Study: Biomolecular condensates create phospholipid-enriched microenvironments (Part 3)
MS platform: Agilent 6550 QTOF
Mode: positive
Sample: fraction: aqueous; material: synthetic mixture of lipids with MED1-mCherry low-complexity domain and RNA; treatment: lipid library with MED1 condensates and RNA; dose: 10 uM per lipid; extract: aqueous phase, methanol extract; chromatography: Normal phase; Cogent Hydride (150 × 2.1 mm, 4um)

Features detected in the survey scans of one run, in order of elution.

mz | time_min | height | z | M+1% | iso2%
456.405 | 0.31 | 1.5e3 | - | - | -
346.258 | 0.31 | 1.2e3 | - | - | -
288.182 | 0.31 | 9.5e2 | - | - | -
291.231 | 0.31 | 8.1e2 | - | - | -
528.422 | 0.31 | 7.9e2 | - | - | -
552.496 | 0.31 | 7.8e2 | - | - | -
211.204 | 0.31 | 7.8e2 | - | - | -
393.373 | 0.31 | 7.7e2 | - | - | -
436.341 | 0.31 | 7.5e2 | - | - | -
270.212 | 0.33 | 1.0e3 | - | - | -
318.230 | 0.33 | 9.1e2 | - | - | -
524.529 | 0.33 | 8.7e2 | - | - | -
401.346 | 0.33 | 7.6e2 | - | - | -
407.350 | 0.33 | 7.5e2 | - | - | -
554.512 | 0.33 | 7.4e2 | - | - | -
224.171 | 0.33 | 5.7e2 | - | - | -
399.398 | 0.33 | 5.1e2 | - | - | -
299.221 | 0.34 | 1.6e3 | - | - | -
313.239 | 0.34 | 1.5e3 | - | - | -
180.138 | 0.34 | 1.2e3 | - | - | -
416.335 | 0.34 | 1.0e3 | - | - | -
512.453 | 0.34 | 9.6e2 | - | - | -
159.101 | 0.34 | 8.4e2 | - | - | -
483.416 | 0.34 | 7.4e2 | - | - | -
302.264 | 0.34 | 6.9e2 | - | - | -
580.531 | 0.34 | 6.5e2 | - | - | -
125.096 | 0.36 | 2.0e3 | - | - | -
355.289 | 0.36 | 1.8e3 | - | - | -
385.349 | 0.36 | 1.7e3 | - | - | -
468.405 | 0.36 | 1.6e3 | - | - | -
257.176 | 0.36 | 1.6e3 | - | - | -
379.320 | 0.36 | 1.3e3 | - | - | -
537.488 | 0.36 | 1.1e3 | - | - | -
279.194 | 0.36 | 1.1e3 | - | - | -
151.112 | 0.36 | 8.4e2 | - | - | -
479.443 | 0.36 | 8.0e2 | - | - | -
421.402 | 0.36 | 8.0e2 | - | - | -
157.093 | 0.36 | 7.8e2 | - | - | -
523.472 | 0.36 | 7.4e2 | - | - | -
265.180 | 0.36 | 6.8e2 | - | - | -
430.315 | 0.36 | 5.7e2 | - | - | -
385.312 | 0.38 | 1.5e3 | - | - | -
439.379 | 0.38 | 1.5e3 | - | - | -
187.097 | 0.38 | 1.4e3 | - | - | -
256.193 | 0.38 | 1.3e3 | - | - | -
409.403 | 0.38 | 1.3e3 | - | - | -
272.186 | 0.38 | 1.3e3 | - | - | -
470.382 | 0.38 | 1.3e3 | - | - | -
538.518 | 0.38 | 1.2e3 | - | - | -
312.293 | 0.38 | 1.2e3 | - | - | -
253.249 | 0.38 | 1.1e3 | - | - | -
335.254 | 0.38 | 1.0e3 | - | - | -
353.268 | 0.38 | 1.0e3 | - | - | -
216.198 | 0.38 | 9.7e2 | - | - | -
360.275 | 0.38 | 9.6e2 | - | - | -
526.439 | 0.38 | 9.4e2 | - | - | -
388.304 | 0.38 | 9.4e2 | - | - | -
554.503 | 0.38 | 9.4e2 | - | - | -
332.244 | 0.38 | 9.3e2 | - | - | -
415.356 | 0.38 | 9.3e2 | - | - | -
288.179 | 0.38 | 9.1e2 | - | - | -
340.325 | 0.38 | 8.1e2 | - | - | -
373.274 | 0.38 | 6.2e2 | - | - | -
359.263 | 0.38 | 5.9e2 | - | - | -
568.491 | 0.38 | 5.8e2 | - | - | -
215.128 | 0.39 | 1.5e3 | - | - | -
197.189 | 0.39 | 6.5e2 | - | - | -
237.221 | 0.39 | 6.5e2 | - | - | -
388.269 | 0.39 | 6.2e2 | - | - | -
440.372 | 0.41 | 1.9e3 | - | - | -
395.387 | 0.41 | 1.5e3 | - | - | -
323.256 | 0.41 | 1.2e3 | - | - | -
402.320 | 0.41 | 1.1e3 | - | - | -
244.158 | 0.41 | 1.1e3 | - | - | -
179.107 | 0.41 | 9.1e2 | - | - | -
259.189 | 0.41 | 8.3e2 | - | - | -
441.446 | 0.41 | 8.3e2 | - | - | -
91.053 | 0.41 | 6.5e2 | - | - | -
328.249 | 0.42 | 2.9e3 | - | - | -
344.277 | 0.42 | 2.8e3 | - | - | -
283.192 | 0.42 | 1.3e3 | - | - | -
428.336 | 0.42 | 1.3e3 | - | - | -
267.159 | 0.42 | 1.3e3 | - | - | -
397.366 | 0.42 | 1.0e3 | - | - | -
250.182 | 0.42 | 9.0e2 | - | - | -
413.342 | 0.42 | 8.9e2 | - | - | -
317.250 | 0.42 | 8.6e2 | - | - | -
451.414 | 0.42 | 8.6e2 | - | - | -
484.469 | 0.42 | 8.5e2 | - | - | -
293.209 | 0.42 | 7.9e2 | - | - | -
472.397 | 0.42 | 7.8e2 | - | - | -
524.536 | 0.42 | 7.2e2 | - | - | -
288.219 | 0.44 | 1.8e3 | - | - | -
423.417 | 0.44 | 1.3e3 | - | - | -
315.269 | 0.44 | 1.2e3 | - | - | -
354.300 | 0.44 | 9.7e2 | - | - | -
332.278 | 0.44 | 8.6e2 | - | - | -
165.091 | 0.44 | 8.0e2 | - | - | -
357.352 | 0.44 | 6.9e2 | - | - | -
472.426 | 0.44 | 6.8e2 | - | - | -
367.320 | 0.46 | 2.3e3 | - | - | -
313.143 | 0.46 | 1.9e3 | - | - | -
337.309 | 0.46 | 1.7e3 | - | - | -
299.227 | 0.46 | 1.4e3 | - | - | -
526.476 | 0.46 | 1.1e3 | - | - | -
451.448 | 0.46 | 1.0e3 | - | - | -
484.394 | 0.46 | 1.0e3 | - | - | -
439.351 | 0.46 | 9.9e2 | - | - | -
374.325 | 0.46 | 9.2e2 | - | - | -
465.463 | 0.46 | 8.9e2 | - | - | -
277.220 | 0.46 | 8.6e2 | - | - | -
438.394 | 0.46 | 7.9e2 | - | - | -
429.375 | 0.46 | 7.3e2 | - | - | -
221.154 | 0.46 | 7.0e2 | - | - | -
393.298 | 0.46 | 5.7e2 | - | - | -
244.191 | 0.47 | 2.0e3 | - | - | -
442.391 | 0.47 | 1.4e3 | - | - | -
428.407 | 0.47 | 1.4e3 | - | - | -
365.303 | 0.47 | 1.3e3 | - | - | -
137.096 | 0.47 | 1.3e3 | - | - | -
454.459 | 0.47 | 1.2e3 | - | - | -
298.279 | 0.47 | 1.2e3 | - | - | -
425.396 | 0.47 | 1.1e3 | - | - | -
358.328 | 0.47 | 9.9e2 | - | - | -
227.128 | 0.47 | 9.4e2 | - | - | -
216.194 | 0.47 | 9.4e2 | - | - | -
481.429 | 0.47 | 9.0e2 | - | - | -
202.180 | 0.47 | 8.9e2 | - | - | -
369.272 | 0.47 | 8.8e2 | - | - | -
359.298 | 0.47 | 8.8e2 | - | - | -
443.390 | 0.47 | 8.6e2 | - | - | -
165.128 | 0.47 | 8.5e2 | - | - | -
444.402 | 0.47 | 8.0e2 | - | - | -
538.482 | 0.47 | 7.1e2 | - | - | -
254.217 | 0.47 | 7.0e2 | - | - | -
426.359 | 0.49 | 2.3e3 | - | - | -
314.302 | 0.49 | 2.1e3 | - | - | -
386.326 | 0.49 | 2.0e3 | - | - | -
397.338 | 0.49 | 1.8e3 | - | - | -
454.389 | 0.49 | 1.6e3 | - | - | -
341.272 | 0.49 | 1.6e3 | - | - | -
456.368 | 0.49 | 1.5e3 | - | - | -
242.219 | 0.49 | 1.4e3 | - | - | -
326.310 | 0.49 | 1.4e3 | - | - | -
316.212 | 0.49 | 1.3e3 | - | - | -
437.397 | 0.49 | 1.3e3 | - | - | -
186.112 | 0.49 | 1.3e3 | - | - | -
230.142 | 0.49 | 1.2e3 | - | - | -
102.091 | 0.49 | 8.9e2 | - | - | -
149.060 | 0.49 | 8.4e2 | - | - | -
207.139 | 0.49 | 8.1e2 | - | - | -
293.250 | 0.49 | 7.9e2 | - | - | -
423.345 | 0.49 | 7.9e2 | - | - | -
246.133 | 0.49 | 7.9e2 | - | - | -
285.177 | 0.49 | 7.8e2 | - | - | -
214.151 | 0.49 | 7.8e2 | - | - | -
580.561 | 0.49 | 7.6e2 | - | - | -
311.185 | 0.49 | 7.6e2 | - | - | -
373.311 | 0.51 | 7.5e2 | - | - | -
370.296 | 0.52 | 2.2e3 | - | - | -
482.452 | 0.52 | 1.8e3 | - | - | -
413.379 | 0.52 | 1.4e3 | - | - | -
498.450 | 0.52 | 1.2e3 | - | - | -
215.166 | 0.52 | 1.2e3 | - | - | -
193.122 | 0.52 | 9.7e2 | - | - | -
228.165 | 0.52 | 9.0e2 | - | - | -
410.401 | 0.52 | 8.4e2 | - | - | -
235.170 | 0.52 | 8.2e2 | - | - | -
265.215 | 0.56 | 1.1e3 | - | - | -
329.247 | 0.56 | 9.9e2 | - | - | -
371.315 | 0.61 | 2.0e4 | - | - | -
201.103 | 0.62 | 3.3e4 | - | - | -
983.103 | 0.62 | 1.9e4 | 1 | 69 | -
421.336 | 0.62 | 9.7e3 | - | - | -
299.258 | 0.62 | 9.5e3 | - | - | -
220.145 | 0.66 | 1.2e4 | - | - | -
326.204 | 0.67 | 1.2e4 | - | - | -
313.273 | 0.71 | 1.1e4 | - | - | -
623.136 | 0.72 | 1.5e4 | - | - | -
196.170 | 0.74 | 1.2e4 | - | - | -
952.170 | 0.79 | 1.5e4 | - | - | -
203.104 | 0.79 | 1.3e4 | - | - | -
370.258 | 0.79 | 1.2e4 | - | - | -
89.070 | 0.81 | 2.4e4 | - | - | -
322.298 | 0.81 | 1.2e4 | - | - | -
159.076 | 0.82 | 1.6e4 | - | - | -
901.237 | 0.82 | 1.5e4 | - | - | -
132.065 | 0.84 | 3.1e4 | - | - | -
131.081 | 0.84 | 2.8e4 | - | - | -
187.071 | 0.84 | 2.1e4 | - | - | -
292.114 | 0.85 | 2.5e4 | - | - | -
247.093 | 0.85 | 2.0e4 | - | - | -
223.206 | 0.87 | 2.9e4 | - | - | -
307.202 | 0.87 | 1.4e4 | - | - | -
952.172 | 0.95 | 1.3e4 | - | - | -
491.293 | 1.00 | 1.8e4 | - | - | -
335.011 | 1.02 | 1.4e4 | - | - | -
440.268 | 1.04 | 1.2e4 | - | - | -
903.378 | 1.07 | 1.1e4 | - | - | -
358.242 | 1.07 | 1.0e4 | - | - | -
